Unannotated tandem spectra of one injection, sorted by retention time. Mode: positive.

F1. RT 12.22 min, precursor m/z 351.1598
Product m/z	norm. int.
113.9644	295
127.0029	280
140.9975	451
143.0040	235
145.0164	307
146.9895	238
151.0003	284
151.0156	224
152.9935	340
155.0154	393
165.0058	307
165.0355	288
167.0123	234
179.0541	240
183.0031	236
185.0150	241
186.0462	228
189.0372	258
199.0412	301
235.0419	296
237.0587	896
253.0585	226
254.0721	297
255.0681	424
289.1578	322
307.1695	238
349.1469	927
351.1635	999

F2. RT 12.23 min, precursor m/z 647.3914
Product m/z	norm. int.
349.1594	45
350.1602	268
351.1626	999
352.1685	181
353.1622	126
369.1710	100
383.1895	41

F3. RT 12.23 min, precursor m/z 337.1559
Product m/z	norm. int.
97.9685	368
116.9737	999
126.9675	628
128.9996	287
139.0196	540
140.0018	306
140.9996	577
142.9984	250
151.0211	429
153.0357	274
155.0135	417
158.9980	276
165.0359	602
173.0074	336
174.9897	624
179.0514	654
184.9879	425
189.0052	269
205.0660	454
207.0821	374
251.0735	612
253.0883	962
254.0976	248
255.1043	871
269.0848	317
271.1001	961
273.1148	559
291.1239	532

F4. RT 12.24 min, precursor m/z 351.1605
Product m/z	norm. int.
113.9655	892
126.9807	471
140.9964	556
142.0054	376
145.0153	448
151.0189	490
155.0098	364
156.9921	434
157.0102	362
164.9998	509
165.0376	443
167.0111	427
168.9940	497
185.0231	439
189.0377	544
201.0383	495
225.0685	369
235.0442	840
237.0540	999
243.0644	376
243.1028	383
253.0450	413
255.0658	765
271.1491	464
289.1601	530
307.1709	453
349.1460	990
351.1651	875

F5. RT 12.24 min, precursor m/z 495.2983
Product m/z	norm. int.
113.9762	269
115.9563	237
127.9925	465
129.9708	385
131.9886	147
141.9698	277
142.0066	364
155.9847	220
159.9807	321
170.0016	716
173.9991	275
184.0195	371
188.0130	895
198.0330	368
202.0320	338
212.0500	233
226.0632	165
254.0972	530
255.1037	999
256.1119	256
272.1158	171
273.1176	903
274.1161	170
291.1254	715
292.1262	168
309.1355	287
314.1426	144
493.3193	525

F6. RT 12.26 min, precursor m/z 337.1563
Product m/z	norm. int.
116.9721	856
126.9697	457
128.9985	233
131.0000	270
139.0206	378
140.9984	467
151.0203	340
153.0347	292
155.0133	401
158.9937	251
165.0100	238
165.0350	556
173.0105	236
174.9894	536
179.0515	477
184.9843	377
189.0079	229
205.0696	325
207.0861	421
251.0732	519
253.0885	999
254.1040	245
255.1046	617
269.0800	385
271.0980	943
272.1141	229
273.1149	640
291.1259	606

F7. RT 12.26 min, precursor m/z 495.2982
Product m/z	norm. int.
113.9762	425
116.9600	117
127.9927	376
129.9702	254
131.9867	125
137.9862	145
141.9716	184
142.0077	445
155.9858	373
156.0227	158
159.9832	256
170.0009	825
173.9981	289
184.0183	584
188.0134	999
198.0317	329
202.0262	400
253.0895	163
254.0971	449
255.1041	792
256.1136	267
271.0993	135
272.1138	116
273.1144	673
291.1254	431
309.1380	162
314.1392	118
493.3136	560

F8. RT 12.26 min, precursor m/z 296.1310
Product m/z	norm. int.
95.0860	412
99.0814	980
109.1022	247
119.0870	153
121.1020	139
123.1165	155
127.1120	236
135.1152	290
141.1262	163
147.1164	861
149.1316	142
151.1486	139
153.1287	247
163.1475	153
165.1329	198
167.1485	113
173.1313	108
233.2264	145
243.2090	257
255.1053	142
257.2590	125
261.2211	410
271.1018	109
273.1154	146
279.2306	999
280.2328	177
281.0524	134
291.1318	196

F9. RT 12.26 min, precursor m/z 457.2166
Product m/z	norm. int.
135.0863	141
145.9636	156
183.0973	206
186.9973	132
189.0166	146
197.0785	851
223.0204	139
226.0402	141
228.2338	922
229.2289	201
230.2066	134
253.0935	137
291.1228	139
301.1396	331
301.9474	185
315.1238	237
345.0965	999
345.1732	139
347.1022	249
350.1471	163
354.0206	137
369.2053	481
381.1715	134
390.3086	180
413.2486	172
415.2336	139
445.7793	158
457.2225	623

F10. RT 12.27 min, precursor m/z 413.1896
Product m/z	norm. int.
109.1074	218
114.0946	153
119.0852	645
128.9683	215
133.1027	173
140.9518	159
148.9873	159
149.0192	144
150.0213	150
153.0540	232
155.0115	190
164.9724	153
184.0163	215
187.0270	229
221.9966	156
226.1332	243
257.1503	167
269.9716	156
301.0692	999
302.0784	238
303.0781	303
303.1081	173
314.8789	190
347.1722	164
352.1837	175
371.1769	192
372.1705	258
413.1857	229

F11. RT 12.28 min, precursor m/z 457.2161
Product m/z	norm. int.
120.0879	320
133.0993	284
135.9905	284
149.0220	325
171.0155	375
184.0110	568
187.0028	320
197.0816	548
216.8770	284
217.8660	380
228.2412	832
228.8489	269
253.8911	360
257.0800	325
257.1558	279
286.9562	345
299.9214	320
301.1370	264
313.0250	254
315.1209	254
329.1016	254
332.9653	264
345.0927	999
345.1224	461
348.0092	314
369.2076	649
455.2328	314
455.2674	365

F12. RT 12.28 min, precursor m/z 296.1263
Product m/z	norm. int.
95.0882	999
97.0637	649
97.1001	245
99.0774	223
107.0862	647
108.0887	162
109.0997	818
119.0867	291
121.0985	289
123.1148	201
125.0061	155
126.9863	313
127.0758	199
136.0350	164
137.0968	149
139.1131	232
140.0002	138
140.9958	208
147.1189	337
149.0244	160
155.0131	142
163.1104	238
179.1450	240
190.0182	151
219.0256	142
219.2159	160
231.0470	138
267.0786	160

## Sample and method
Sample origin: Penicillium solitum
MS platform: compact
Preparation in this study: Cultures grown on Cheese Curd Agar, extracted with acetonitrile, analysed by LC-MS/MS on a Bruker compact instrument.
This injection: genotype: laeA knockout; extract: acetonitrile; method: LC-MS/MS, Bruker compact; medium: Cheese Curd Agar
Study: 20200304 WT laeA P.solitum extracts
Tags: fungi, laeA
